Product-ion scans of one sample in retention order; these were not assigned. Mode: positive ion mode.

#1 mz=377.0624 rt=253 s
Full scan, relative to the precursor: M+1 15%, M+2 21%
{"peak_mz": [207.979, 208.014], "abundance": [34, 100]}

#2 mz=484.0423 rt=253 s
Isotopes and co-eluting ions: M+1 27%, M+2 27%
{"peak_mz": [112.895, 242.002, 281.001], "abundance": [7, 31, 100]}

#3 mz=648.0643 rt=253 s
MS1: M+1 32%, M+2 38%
{"peak_mz": [241.996, 445.027], "abundance": [100, 6]}

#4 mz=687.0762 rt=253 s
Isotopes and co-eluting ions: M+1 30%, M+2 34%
{"peak_mz": [242.000, 281.006, 445.021, 484.034, 484.084, 687.081], "abundance": [65, 100, 8, 20, 5, 3]}

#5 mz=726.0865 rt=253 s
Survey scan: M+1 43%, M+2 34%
{"peak_mz": [208.010, 241.998, 281.006, 318.965, 484.043, 523.052], "abundance": [4, 18, 100, 4, 14, 33]}

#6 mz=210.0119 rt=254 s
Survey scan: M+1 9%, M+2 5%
{"peak_mz": [40.961], "abundance": [100]}

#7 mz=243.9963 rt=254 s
{"peak_mz": [40.962, 104.103, 104.114, 105.108], "abundance": [100, 5, 5, 11]}

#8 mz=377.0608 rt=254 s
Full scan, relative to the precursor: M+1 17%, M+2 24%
{"peak_mz": [207.986, 208.010], "abundance": [18, 100]}

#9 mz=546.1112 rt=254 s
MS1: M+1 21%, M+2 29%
{"peak_mz": [208.012, 377.055], "abundance": [100, 4]}

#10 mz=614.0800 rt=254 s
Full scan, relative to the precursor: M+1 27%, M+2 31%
{"peak_mz": [207.975, 208.012, 242.002, 411.060], "abundance": [4, 13, 100, 4]}

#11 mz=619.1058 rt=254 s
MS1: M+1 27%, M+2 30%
{"peak_mz": [207.975, 208.014, 281.008, 450.040], "abundance": [4, 17, 100, 4]}

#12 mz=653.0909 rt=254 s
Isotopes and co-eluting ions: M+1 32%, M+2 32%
{"peak_mz": [207.969, 208.010, 242.000, 281.011, 450.037, 450.063, 484.044], "abundance": [3, 8, 31, 100, 3, 3, 7]}

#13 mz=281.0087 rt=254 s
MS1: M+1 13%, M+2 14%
{"peak_mz": [281.015], "abundance": [100]}

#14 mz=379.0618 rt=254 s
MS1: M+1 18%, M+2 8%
{"peak_mz": [40.962, 207.973, 208.012, 208.972, 208.994, 209.025, 209.972, 210.017, 281.004], "abundance": [31, 9, 62, 3, 3, 6, 41, 100, 9]}

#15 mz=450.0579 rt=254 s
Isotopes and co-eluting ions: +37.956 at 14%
{"peak_mz": [207.980, 208.008, 281.013], "abundance": [8, 6, 100]}

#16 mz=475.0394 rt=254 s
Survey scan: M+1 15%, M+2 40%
{"peak_mz": [207.984, 208.014], "abundance": [4, 100]}

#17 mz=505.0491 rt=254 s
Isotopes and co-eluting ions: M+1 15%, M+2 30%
{"peak_mz": [166.956, 207.973, 208.012], "abundance": [5, 6, 100]}

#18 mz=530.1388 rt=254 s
{"peak_mz": [192.044, 207.978, 208.014, 361.093], "abundance": [16, 6, 100, 3]}

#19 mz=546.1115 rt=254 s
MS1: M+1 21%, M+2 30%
{"peak_mz": [208.012], "abundance": [100]}

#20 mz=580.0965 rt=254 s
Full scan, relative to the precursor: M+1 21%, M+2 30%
{"peak_mz": [207.982, 208.012, 241.998, 411.040], "abundance": [4, 43, 100, 4]}

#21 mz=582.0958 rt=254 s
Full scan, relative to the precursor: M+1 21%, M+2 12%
{"peak_mz": [207.971, 208.008, 209.974, 210.013, 242.000, 242.998, 243.994, 281.006, 379.074, 413.071], "abundance": [5, 43, 13, 51, 100, 13, 74, 6, 6, 4]}

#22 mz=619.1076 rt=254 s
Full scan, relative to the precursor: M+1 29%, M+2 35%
{"peak_mz": [208.020, 281.008, 450.046, 450.066], "abundance": [12, 100, 4, 8]}

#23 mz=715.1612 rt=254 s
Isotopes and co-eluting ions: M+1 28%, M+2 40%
{"peak_mz": [207.978, 208.008, 377.069, 546.106], "abundance": [9, 82, 100, 35]}

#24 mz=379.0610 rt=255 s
{"peak_mz": [40.962, 207.969, 207.985, 208.010, 209.014, 209.978, 210.011, 281.006], "abundance": [24, 5, 5, 55, 6, 11, 100, 11]}

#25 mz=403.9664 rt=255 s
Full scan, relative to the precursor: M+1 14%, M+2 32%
{"peak_mz": [136.941, 208.016], "abundance": [10, 100]}

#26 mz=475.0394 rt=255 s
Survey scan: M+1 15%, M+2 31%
{"peak_mz": [208.016], "abundance": [100]}

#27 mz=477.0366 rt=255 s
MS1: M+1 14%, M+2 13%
{"peak_mz": [40.962, 94.929, 208.014, 209.014, 210.009, 281.008], "abundance": [5, 9, 100, 3, 69, 12]}

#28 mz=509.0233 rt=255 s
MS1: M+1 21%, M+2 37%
{"peak_mz": [208.014, 242.000], "abundance": [32, 100]}

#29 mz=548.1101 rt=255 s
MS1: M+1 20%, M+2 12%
{"peak_mz": [208.014, 209.016, 210.011, 281.003, 379.063], "abundance": [100, 8, 85, 24, 5]}

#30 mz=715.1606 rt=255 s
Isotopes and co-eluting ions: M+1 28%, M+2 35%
{"peak_mz": [207.975, 208.008, 377.063, 546.128], "abundance": [5, 79, 100, 23]}

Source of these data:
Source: Homo sapiens
MS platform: ABI Sciex 6600 TripleTOF
Genotype: circLARP2 knockout
Strain: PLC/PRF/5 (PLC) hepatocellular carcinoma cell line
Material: Cultured cells
This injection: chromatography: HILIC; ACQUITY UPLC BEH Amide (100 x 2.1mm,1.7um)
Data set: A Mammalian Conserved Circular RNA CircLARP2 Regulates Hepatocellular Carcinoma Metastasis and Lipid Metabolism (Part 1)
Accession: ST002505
